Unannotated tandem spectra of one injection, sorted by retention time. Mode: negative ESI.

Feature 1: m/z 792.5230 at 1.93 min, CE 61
#mass/charge	Height
168.039	47
169.041	3
224.066	6
255.227	67
256.231	13
279.227	100
280.232	22
281.243	38
282.246	4

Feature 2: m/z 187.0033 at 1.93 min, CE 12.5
#mass/charge	Height
105.030	2
107.048	100
108.052	20
109.026	9
146.975	2
159.036	2
187.004	12

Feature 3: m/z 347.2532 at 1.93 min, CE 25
#mass/charge	Height
115.036	46
119.015	63
130.070	47
159.030	50
159.046	27
160.049	26
166.990	19
211.131	41
221.145	19
237.982	18
267.001	17
268.977	25
269.143	100
276.084	19
287.990	36
292.104	21
292.980	29
298.988	22

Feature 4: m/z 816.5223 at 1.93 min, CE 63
#mass/charge	Height
152.993	3
168.039	100
169.039	4
224.064	9
255.227	66
256.231	11
259.236	4
279.184	2
279.227	59
280.203	2
280.231	8
281.240	13
283.258	16
303.227	29
304.232	6
305.242	31
306.247	6
769.613	4

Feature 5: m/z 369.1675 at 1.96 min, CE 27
#mass/charge	Height
189.013	1
195.175	1
202.987	1
207.984	1
215.947	1
253.987	1
292.975	1
310.991	1
353.303	1
369.168	100

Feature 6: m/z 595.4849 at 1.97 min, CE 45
#mass/charge	Height
141.125	27
171.098	16
279.228	100
280.229	16
281.242	51
295.221	19
297.203	22
297.237	89
298.241	26
313.234	42
314.237	16
315.251	100
316.255	26
497.462	15
559.460	24
577.475	69
578.466	17
595.487	39

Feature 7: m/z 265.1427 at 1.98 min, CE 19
#mass/charge	Height
105.031	1
122.030	8
131.031	2
157.924	3
161.008	4
163.003	3
163.998	2
171.980	1
178.010	6
182.985	4
205.001	3
207.077	4
221.042	3
221.187	1
223.028	4
239.980	2
265.142	100

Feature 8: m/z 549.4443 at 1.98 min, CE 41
#mass/charge	Height
111.080	36
129.088	38
271.219	95
279.225	45
295.221	43
375.358	49
405.367	44
431.345	54
433.362	87
434.365	31
487.448	63
505.457	33
507.470	71
513.417	58
531.430	79
532.441	73
533.451	100
549.443	62

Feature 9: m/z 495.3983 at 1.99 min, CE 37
#mass/charge	Height
111.004	20
125.092	13
169.157	50
179.140	28
197.123	10
197.151	75
198.155	11
213.142	14
214.149	10
215.160	100
271.217	12
279.228	86
280.229	12
297.237	72
298.238	15
433.398	16
477.392	26
479.397	10

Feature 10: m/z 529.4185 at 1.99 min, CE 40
#mass/charge	Height
197.155	20
221.148	19
255.227	54
256.230	20
279.230	43
280.234	25
297.236	37
467.420	38
468.426	25
469.430	51
470.439	35
495.419	16
511.413	73
512.412	32
513.421	100
514.427	42
515.443	34
529.417	50

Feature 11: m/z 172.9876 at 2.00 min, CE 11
#mass/charge	Height
100.995	63
109.026	19
119.015	100
124.998	24
128.996	38
129.008	23
145.030	38
172.987	85

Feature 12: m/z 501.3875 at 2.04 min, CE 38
#mass/charge	Height
163.130	9
181.120	8
279.224	15
281.241	8
318.279	8
321.986	8
439.387	15
441.398	33
442.408	23
457.398	15
459.414	16
460.423	8
483.373	44
484.376	8
485.393	100
486.396	39
487.409	11
501.385	21

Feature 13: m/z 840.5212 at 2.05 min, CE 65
#mass/charge	Height
133.098	3
148.118	3
152.992	5
168.040	62
224.066	22
231.205	4
255.228	100
256.231	14
259.238	6
279.227	20
280.235	6
281.244	24
283.258	27
303.227	34
305.242	10
329.245	7
330.249	3
331.258	4

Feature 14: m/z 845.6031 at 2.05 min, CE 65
#mass/charge	Height
168.040	100
169.042	4
283.259	15
284.262	5
303.227	5
304.231	3
305.242	10

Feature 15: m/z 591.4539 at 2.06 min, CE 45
#mass/charge	Height
125.095	24
171.098	45
201.108	49
277.213	58
279.228	59
281.245	27
295.221	39
297.237	79
313.233	24
315.249	66
371.327	28
513.462	20
557.451	73
558.452	31
573.444	24
575.458	100
576.463	31
577.473	23

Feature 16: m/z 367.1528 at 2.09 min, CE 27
#mass/charge	Height
141.126	3
177.824	2
252.983	1
309.164	3
312.153	5
351.120	2
367.151	100

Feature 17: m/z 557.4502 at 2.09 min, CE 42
#mass/charge	Height
111.077	14
113.022	15
173.030	12
184.100	10
185.113	13
223.996	11
281.244	16
283.261	85
478.422	12
495.448	100
496.455	60
497.469	38
498.465	21
539.440	66
540.441	63
541.450	50
542.456	12
557.456	24

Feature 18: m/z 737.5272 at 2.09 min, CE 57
#mass/charge	Height
168.040	100
169.046	3
687.531	2

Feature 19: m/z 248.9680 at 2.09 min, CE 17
#mass/charge	Height
119.018	1
171.073	3
173.991	1
176.023	3
210.981	1
248.968	100

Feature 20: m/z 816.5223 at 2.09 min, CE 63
#mass/charge	Height
152.994	5
168.040	58
224.064	14
253.212	2
255.228	100
256.233	21
259.236	8
260.249	3
279.228	76
280.230	14
281.245	14
282.246	5
283.258	18
285.218	3
303.228	52
304.231	11
305.242	41
306.244	5

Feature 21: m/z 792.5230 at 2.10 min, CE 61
#mass/charge	Height
168.039	21
224.066	6
255.228	55
256.230	9
279.228	100
280.232	17
281.244	25
282.247	6
283.259	4

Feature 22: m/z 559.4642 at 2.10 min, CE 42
#mass/charge	Height
127.075	15
141.088	13
153.122	13
187.086	14
195.137	23
279.226	14
282.245	11
283.258	65
284.261	49
497.417	13
497.466	70
498.475	29
499.487	41
541.416	19
541.453	100
542.459	47
543.469	43
559.464	58

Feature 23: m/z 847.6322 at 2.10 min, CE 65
#mass/charge	Height
168.040	100
169.043	5
255.226	2
283.259	7
284.264	3
305.244	5
306.244	3

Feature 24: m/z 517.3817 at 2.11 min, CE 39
#mass/charge	Height
113.092	31
139.110	22
171.097	100
223.132	22
297.238	56
373.301	20
403.317	29
457.392	23
458.396	19
475.404	20
481.365	29
499.367	32
500.353	24
500.374	34
501.392	47
502.385	19
503.405	53
517.382	68

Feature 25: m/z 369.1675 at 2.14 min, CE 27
#mass/charge	Height
113.021	1
113.058	2
137.035	1
243.188	2
253.025	1
264.986	1
281.210	1
288.984	2
308.302	2
308.993	1
309.238	1
323.325	1
353.689	1
369.168	100

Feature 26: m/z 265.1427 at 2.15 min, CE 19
#mass/charge	Height
116.990	2
151.015	5
166.985	1
178.131	2
178.987	2
182.996	2
194.053	2
209.089	1
218.127	2
222.084	3
238.074	4
265.144	100

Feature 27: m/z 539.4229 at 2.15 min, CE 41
#mass/charge	Height
127.109	11
155.103	6
171.097	7
179.176	11
180.179	7
201.107	5
202.110	4
216.976	4
273.966	5
279.228	5
297.237	16
298.240	4
313.232	7
314.229	7
315.249	100
316.028	6
316.252	15
503.386	4

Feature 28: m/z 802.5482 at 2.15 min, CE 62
#mass/charge	Height
152.994	4
168.040	39
224.049	4
224.065	6
255.191	5
255.227	44
256.229	8
259.238	4
279.176	5
279.227	100
280.228	23
281.243	37
282.246	7
303.227	16
305.240	10
306.241	3
377.238	5
448.314	4

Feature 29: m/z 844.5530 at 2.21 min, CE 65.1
#mass/charge	Height
152.992	3
168.039	100
169.036	3
219.131	4
224.065	7
255.228	8
259.239	3
260.235	4
279.228	7
281.243	6
283.259	80
284.264	14
303.228	32
304.232	11
305.243	33
306.250	7
307.255	4
331.263	3

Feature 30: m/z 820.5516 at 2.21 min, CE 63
#mass/charge	Height
168.039	25
224.065	5
255.228	6
279.229	100
280.232	26
281.244	19
283.259	41
284.262	11
305.245	6
306.247	4
307.262	3

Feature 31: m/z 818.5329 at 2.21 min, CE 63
#mass/charge	Height
152.993	3
168.040	35
224.065	7
255.229	26
256.231	7
259.240	3
279.229	100
280.232	16
281.243	19
282.245	2
283.260	35
284.261	7
303.227	5
305.244	22
306.247	6
307.256	3

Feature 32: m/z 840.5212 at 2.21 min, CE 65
#mass/charge	Height
152.992	4
168.012	5
168.040	28
224.065	12
242.077	4
255.228	100
256.232	16
259.238	5
279.228	16
281.243	31
282.245	5
283.260	33
285.225	3
303.227	23
305.244	8
327.232	6
329.245	10
331.260	5

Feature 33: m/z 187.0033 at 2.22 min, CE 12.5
#mass/charge	Height
107.048	100
108.050	18
109.026	18
109.055	3
125.091	4
128.030	2

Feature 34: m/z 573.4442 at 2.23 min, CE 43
#mass/charge	Height
137.088	30
171.100	70
181.121	55
183.081	35
195.135	42
223.126	34
277.213	78
279.227	78
281.236	30
295.221	75
296.221	46
297.234	74
303.685	35
493.431	31
511.446	27
557.448	100
559.463	28
573.448	60

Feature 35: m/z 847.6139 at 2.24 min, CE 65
#mass/charge	Height
168.040	100
169.043	5
224.065	4
255.228	8
279.229	5
281.240	2
283.260	17
284.262	7
303.225	4
304.234	3
305.244	16
306.247	7
307.259	7

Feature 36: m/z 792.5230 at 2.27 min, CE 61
#mass/charge	Height
168.040	13
224.065	6
255.229	47
256.232	8
279.229	100
280.232	19
281.243	27
282.247	4
283.258	3

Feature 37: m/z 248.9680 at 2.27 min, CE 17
#mass/charge	Height
164.033	3
186.978	1
206.124	1
248.968	100

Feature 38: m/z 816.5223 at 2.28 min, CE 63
#mass/charge	Height
152.991	3
163.072	3
168.040	32
169.043	2
224.065	17
242.076	2
255.228	87
256.232	15
279.228	100
280.231	13
281.243	20
282.243	2
283.259	19
303.228	30
304.230	8
305.243	46
306.248	8
307.259	5

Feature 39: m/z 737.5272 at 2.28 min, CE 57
#mass/charge	Height
168.040	100
169.043	6
687.537	4

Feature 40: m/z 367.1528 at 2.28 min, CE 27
#mass/charge	Height
104.070	3
130.090	2
159.947	4
163.000	2
204.005	2
204.983	2
221.166	1
229.023	1
230.982	3
271.986	3
277.051	2
279.089	2
285.001	2
305.276	1
322.299	3
325.024	3
329.035	2
367.152	100

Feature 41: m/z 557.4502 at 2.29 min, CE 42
#mass/charge	Height
152.992	4
168.038	5
216.064	3
224.065	14
242.072	3
281.244	14
282.246	4
283.224	12
283.259	100
284.262	15
285.260	3
495.452	8
497.462	7
539.438	12
540.440	6
541.452	11
542.457	5
557.448	4

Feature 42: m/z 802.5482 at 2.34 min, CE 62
#mass/charge	Height
168.038	17
169.044	3
224.065	3
255.228	55
256.231	6
279.228	100
280.165	2
280.232	15
281.243	26
282.245	4
303.226	8
304.225	2
305.242	3

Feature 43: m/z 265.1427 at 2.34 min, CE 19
#mass/charge	Height
101.022	5
105.046	4
131.041	2
131.976	2
132.984	6
151.043	4
161.077	5
165.020	2
207.085	3
219.028	4
229.001	1
265.143	100

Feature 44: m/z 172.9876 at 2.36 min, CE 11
#mass/charge	Height
101.004	67
103.021	14
106.859	16
111.047	5
115.010	16
119.012	100
120.015	6
131.077	7
132.006	26
133.999	12
145.021	27
145.048	14
172.988	52

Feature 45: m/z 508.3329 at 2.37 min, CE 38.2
#mass/charge	Height
110.895	2
112.981	2
122.014	2
152.992	4
168.039	10
224.065	9
225.125	3
242.078	2
283.216	4
283.259	100
284.261	24
313.993	2
457.364	2

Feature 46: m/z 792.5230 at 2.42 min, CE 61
#mass/charge	Height
168.040	11
224.065	7
255.228	54
256.231	9
279.228	100
280.231	20
281.243	23
282.246	3

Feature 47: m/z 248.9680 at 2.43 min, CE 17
#mass/charge	Height
111.233	2
185.978	1
248.968	100

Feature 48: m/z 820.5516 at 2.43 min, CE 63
#mass/charge	Height
168.040	25
224.065	4
255.226	4
279.229	100
280.230	18
281.242	21
282.245	3
283.260	38
284.262	8
285.267	3
305.244	9
307.259	6
308.259	2

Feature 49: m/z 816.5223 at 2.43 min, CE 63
#mass/charge	Height
168.040	38
169.043	2
205.192	4
224.065	12
231.196	3
255.229	76
256.231	14
259.234	3
279.228	100
280.232	8
281.243	26
282.245	3
283.259	21
303.227	30
304.230	11
305.243	36
306.244	4
307.258	3

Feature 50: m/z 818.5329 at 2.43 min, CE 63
#mass/charge	Height
168.015	3
168.040	27
224.063	7
255.227	22
256.232	4
279.228	100
280.231	17
281.242	15
283.259	38
284.260	3
303.227	2
305.242	19
306.246	5
307.260	4

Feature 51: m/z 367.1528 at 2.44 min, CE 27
#mass/charge	Height
108.979	4
116.078	4
128.033	3
130.082	10
157.925	3
168.988	3
182.982	2
204.996	2
242.988	2
253.011	2
259.987	2
282.251	6
309.146	3
310.967	3
311.157	3
323.320	2
326.985	2
367.152	100

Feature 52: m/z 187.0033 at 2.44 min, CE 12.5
#mass/charge	Height
107.047	100
108.050	10
146.015	3
187.002	9

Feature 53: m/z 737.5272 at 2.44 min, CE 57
#mass/charge	Height
168.040	100
169.041	4
255.230	2
687.536	3

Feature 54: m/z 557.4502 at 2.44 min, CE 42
#mass/charge	Height
168.041	5
224.065	10
242.072	4
281.244	8
283.259	100
284.261	11
495.449	5
497.465	4
539.440	6
541.451	6
542.453	3
557.449	3

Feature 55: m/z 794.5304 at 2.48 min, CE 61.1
#mass/charge	Height
168.015	6
168.040	42
224.064	11
255.228	94
256.232	17
279.179	3
279.227	75
280.232	20
281.193	2
281.242	100
282.247	20
283.254	10
340.966	2

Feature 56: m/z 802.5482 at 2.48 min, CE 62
#mass/charge	Height
139.073	3
162.978	2
168.039	17
169.044	3
170.982	3
191.183	3
224.066	6
255.228	60
256.229	6
279.229	100
280.233	45
281.243	47
282.247	7
303.226	6
305.246	3
433.954	3
466.321	4
489.175	4

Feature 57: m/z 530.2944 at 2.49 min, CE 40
#mass/charge	Height
168.039	3
224.066	6
255.228	100
256.232	16
513.424	2

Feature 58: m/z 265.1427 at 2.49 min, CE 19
#mass/charge	Height
114.999	6
124.901	3
140.071	8
166.046	12
195.000	3
197.004	8
202.987	4
206.982	7
207.075	5
222.047	4
226.984	3
229.962	7
247.016	8
248.995	1
263.000	2
265.142	100

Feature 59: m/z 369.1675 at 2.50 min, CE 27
#mass/charge	Height
102.997	1
124.999	2
193.904	2
214.981	2
221.995	3
231.847	2
242.001	2
242.018	2
283.973	2
292.980	1
301.976	1
306.978	2
311.163	1
312.973	2
337.268	1
348.998	1
351.995	1
369.169	100

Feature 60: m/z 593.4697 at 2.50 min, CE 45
#mass/charge	Height
155.102	20
171.098	45
277.211	27
279.227	95
280.233	33
295.224	23
297.238	78
313.233	40
315.248	100
316.253	26
371.322	20
557.450	53
558.452	23
575.461	54
576.466	22
577.475	22
578.477	21
593.472	33

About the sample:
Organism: Homo sapiens
Mass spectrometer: Agilent 6550 QTOF
Preparation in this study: Chloroform-methanol (2:1) extraction split into aqueous and organic fractions, reconstituted in methanol-water with reserpine internal standard; HILIC and RPLC on Agilent 6550 Q-TOF, positive and negative ionization.
Sample: material: follicular fluid; method: HILIC negative mode; sample source: Follicular fluid; fertility status: Control
Data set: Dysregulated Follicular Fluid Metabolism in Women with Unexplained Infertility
